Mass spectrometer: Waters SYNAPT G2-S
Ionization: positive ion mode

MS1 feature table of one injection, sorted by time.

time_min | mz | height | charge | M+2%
18.19 | 327.081 | 3.6e2 | - | -
18.19 | 399.358 | 3.2e2 | - | -
18.19 | 464.249 | 3.1e2 | - | -
18.19 | 562.314 | 3.3e2 | - | -
18.20 | 124.025 | 4.0e2 | - | -
18.20 | 370.295 | 3.0e2 | - | -
18.21 | 530.383 | 3.6e2 | - | -
18.21 | 503.323 | 3.2e2 | - | -
18.21 | 489.266 | 3.1e2 | - | -
18.22 | 316.249 | 4.3e2 | - | -
18.22 | 564.329 | 4.3e2 | - | -
18.22 | 456.943 | 3.7e2 | - | -
18.22 | 352.060 | 5.8e2 | - | -
18.22 | 559.886 | 3.7e2 | - | -
18.22 | 283.265 | 3.6e2 | - | -
18.22 | 434.254 | 3.1e2 | - | -
18.22 | 529.382 | 3.4e2 | - | -
18.23 | 382.303 | 3.5e2 | - | -
18.23 | 479.269 | 3.3e2 | - | -
18.23 | 500.282 | 3.3e2 | - | -
18.23 | 356.071 | 3.0e2 | - | -
18.23 | 373.757 | 3.8e2 | - | -
18.24 | 317.701 | 3.2e2 | - | -
18.24 | 458.817 | 3.6e2 | - | -
18.24 | 180.979 | 3.2e2 | - | -
18.25 | 296.295 | 4.7e2 | - | -
18.25 | 374.758 | 5.6e2 | - | -
18.25 | 564.334 | 3.6e2 | - | -
18.26 | 427.408 | 3.6e2 | - | -
18.26 | 366.241 | 3.0e2 | - | -
18.27 | 500.275 | 3.3e2 | - | -
18.27 | 399.360 | 3.5e2 | - | -
18.27 | 406.769 | 3.1e2 | - | -
18.27 | 420.969 | 3.1e2 | - | -
18.27 | 467.316 | 3.1e2 | - | -
18.27 | 636.291 | 3.0e2 | - | -
18.27 | 240.989 | 4.3e2 | - | -
18.27 | 563.426 | 3.3e2 | - | -
18.28 | 98.962 | 3.9e2 | - | -
18.28 | 381.799 | 3.8e2 | - | -
18.28 | 452.823 | 3.3e2 | - | -
18.28 | 404.809 | 3.7e2 | - | -
18.28 | 633.389 | 3.3e2 | - | -
18.28 | 559.389 | 3.1e2 | - | -
18.28 | 544.309 | 3.2e2 | - | -
18.28 | 507.345 | 3.0e2 | - | -
18.29 | 294.217 | 4.0e2 | - | -
18.29 | 347.313 | 3.6e2 | - | -
18.29 | 528.883 | 3.3e2 | - | -
18.29 | 454.439 | 4.5e2 | - | -
18.29 | 633.383 | 4.3e2 | - | -
18.29 | 564.329 | 4.2e2 | - | -
18.29 | 370.295 | 4.0e2 | - | -
18.30 | 374.761 | 4.8e2 | - | -
18.32 | 341.272 | 5.2e2 | - | -
18.32 | 223.063 | 4.9e2 | - | -
18.32 | 451.821 | 3.5e2 | - | -
18.32 | 332.729 | 4.9e2 | - | -
18.32 | 262.983 | 3.6e2 | - | -
18.32 | 507.335 | 3.3e2 | - | -
18.32 | 374.757 | 5.9e2 | - | -
18.32 | 454.436 | 4.6e2 | - | -
18.32 | 475.246 | 3.5e2 | - | -
18.32 | 491.325 | 3.1e2 | - | -
18.32 | 441.264 | 3.1e2 | - | -
18.33 | 388.259 | 3.8e2 | - | -
18.33 | 532.927 | 3.0e2 | - | -
18.34 | 283.264 | 3.7e2 | - | -
18.34 | 426.078 | 3.0e2 | - | -
18.34 | 490.406 | 5.4e2 | - | -
18.34 | 294.219 | 5.2e2 | - | -
18.34 | 368.260 | 3.8e2 | - | -
18.35 | 453.427 | 4.0e2 | - | -
18.35 | 637.300 | 3.1e2 | - | -
18.35 | 479.268 | 3.1e2 | - | -
18.35 | 452.316 | 5.2e2 | - | -
18.35 | 327.336 | 4.1e2 | - | -
18.35 | 444.306 | 3.5e2 | - | -
18.36 | 466.818 | 5.2e2 | - | -
18.36 | 507.322 | 4.5e2 | - | -
18.36 | 551.381 | 3.3e2 | - | -
18.36 | 307.311 | 3.1e2 | - | -
18.36 | 481.320 | 3.7e2 | - | -
18.36 | 338.227 | 3.2e2 | - | -
18.36 | 366.240 | 3.0e2 | - | -
18.36 | 550.317 | 4.2e2 | - | -
18.36 | 474.317 | 3.9e2 | - | -
18.36 | 429.278 | 3.1e2 | - | -
18.38 | 327.339 | 3.8e2 | - | -
18.38 | 395.102 | 5.1e2 | - | -
18.38 | 545.351 | 5.1e2 | - | -
18.38 | 382.290 | 5.1e2 | - | -
18.38 | 434.250 | 3.7e2 | - | -
18.38 | 363.286 | 3.4e2 | - | -
18.38 | 485.111 | 3.7e2 | - | -
18.39 | 636.291 | 3.5e2 | - | -
18.39 | 544.379 | 3.0e2 | - | -
18.39 | 435.238 | 3.4e2 | - | -
18.39 | 526.396 | 3.2e2 | - | -
18.40 | 565.336 | 3.8e2 | - | -
18.40 | 507.318 | 3.0e2 | - | -
18.40 | 382.303 | 4.3e2 | - | -
18.40 | 411.292 | 4.0e2 | - | -
18.43 | 420.972 | 4.2e2 | - | -
18.43 | 500.280 | 3.7e2 | - | -
18.43 | 521.272 | 3.2e2 | - | -
18.44 | 337.358 | 5.3e2 | - | -
18.44 | 559.387 | 5.1e2 | - | -
18.44 | 370.292 | 3.4e2 | - | -
18.44 | 424.389 | 3.2e2 | - | -
18.44 | 467.123 | 5.9e2 | - | -
18.44 | 357.065 | 3.4e2 | - | -
18.44 | 427.070 | 3.3e2 | 3 | -
18.44 | 529.385 | 3.5e2 | - | -
18.45 | 519.320 | 4.2e2 | 1 | -
18.45 | 240.987 | 3.3e2 | - | -
18.45 | 410.794 | 3.3e2 | - | -
18.46 | 484.341 | 3.2e2 | - | -
18.46 | 343.299 | 3.6e2 | - | -
18.46 | 433.093 | 4.5e2 | - | -
18.47 | 452.321 | 4.8e2 | - | -
18.47 | 428.782 | 3.6e2 | - | -
18.47 | 281.295 | 3.4e2 | - | -
18.47 | 452.818 | 4.6e2 | - | -
18.47 | 637.301 | 3.3e2 | 1 | -
18.48 | 381.799 | 4.3e2 | - | -
18.48 | 453.424 | 3.9e2 | - | -
18.48 | 545.343 | 5.1e2 | - | -
18.48 | 99.979 | 3.2e2 | - | -
18.49 | 415.037 | 5.4e2 | - | -
18.49 | 242.285 | 4.8e2 | - | -
18.49 | 488.351 | 3.1e2 | - | -
18.50 | 431.067 | 3.7e2 | - | -
18.50 | 633.387 | 5.0e2 | - | -
18.50 | 507.334 | 4.2e2 | - | -
18.50 | 327.337 | 5.0e2 | - | -
18.50 | 297.084 | 4.1e2 | - | -
18.50 | 551.893 | 3.5e2 | - | -
18.51 | 332.230 | 5.0e2 | - | -
18.51 | 329.253 | 3.8e2 | - | -
18.51 | 370.296 | 3.7e2 | - | -
18.51 | 564.327 | 3.4e2 | - | -
18.51 | 279.096 | 4.0e2 | - | -
18.52 | 528.880 | 3.9e2 | - | -
18.52 | 563.428 | 3.9e2 | - | -
18.52 | 353.055 | 5.7e2 | - | -
18.52 | 657.217 | 5.2e2 | - | -
18.52 | 170.130 | 4.7e2 | - | -
18.52 | 466.309 | 3.7e2 | - | -
18.52 | 283.051 | 3.1e2 | - | -
18.52 | 636.298 | 5.6e2 | - | -
18.52 | 381.802 | 5.5e2 | - | -
18.53 | 485.111 | 3.4e2 | - | -
18.53 | 633.395 | 5.0e2 | - | -
18.53 | 159.971 | 3.3e2 | - | -
18.53 | 475.248 | 3.0e2 | - | -
18.54 | 645.532 | 4.2e2 | - | -
18.54 | 429.277 | 3.2e2 | - | -
18.55 | 545.355 | 3.0e2 | - | -
18.55 | 564.343 | 4.1e2 | - | -
18.55 | 551.888 | 4.5e2 | - | -
18.55 | 283.263 | 4.3e2 | - | -
18.55 | 411.292 | 3.3e2 | - | -
18.55 | 433.262 | 3.1e2 | - | -
18.56 | 396.265 | 4.3e2 | - | -
18.56 | 356.074 | 3.2e2 | - | -
18.56 | 564.333 | 4.0e2 | 1 | -
18.56 | 479.272 | 3.2e2 | - | -
18.56 | 157.171 | 4.6e2 | - | -
18.56 | 550.316 | 4.6e2 | - | -
18.56 | 434.249 | 4.3e2 | - | -
18.56 | 282.050 | 3.9e2 | - | -
18.56 | 435.237 | 3.1e2 | - | -
18.57 | 564.353 | 4.5e2 | - | -
18.57 | 506.845 | 4.0e2 | - | -
18.57 | 262.982 | 3.4e2 | - | -
18.57 | 551.324 | 3.4e2 | - | -
18.57 | 374.758 | 5.3e2 | - | -
18.57 | 488.352 | 3.4e2 | - | -
18.57 | 503.323 | 3.2e2 | - | -
18.57 | 467.127 | 4.2e2 | - | -
18.58 | 414.955 | 3.0e2 | - | -
18.58 | 303.739 | 3.3e2 | - | -
18.58 | 277.037 | 3.1e2 | - | -
18.59 | 317.199 | 5.5e2 | - | -
18.59 | 544.305 | 4.6e2 | - | -
18.59 | 282.055 | 3.5e2 | - | -
18.59 | 374.761 | 4.0e2 | - | -
18.60 | 382.287 | 3.4e2 | - | -
18.60 | 427.410 | 4.0e2 | - | -
18.60 | 507.323 | 3.9e2 | - | -
18.60 | 369.287 | 3.8e2 | - | -
18.60 | 551.320 | 3.3e2 | - | -
18.61 | 357.068 | 3.1e2 | - | -
18.61 | 382.291 | 3.1e2 | - | -
18.61 | 283.049 | 3.0e2 | - | -
18.61 | 425.303 | 3.7e2 | - | -
18.61 | 297.046 | 4.2e2 | - | -
18.62 | 407.223 | 6.1e2 | 1 | -
18.62 | 404.809 | 4.4e2 | - | -
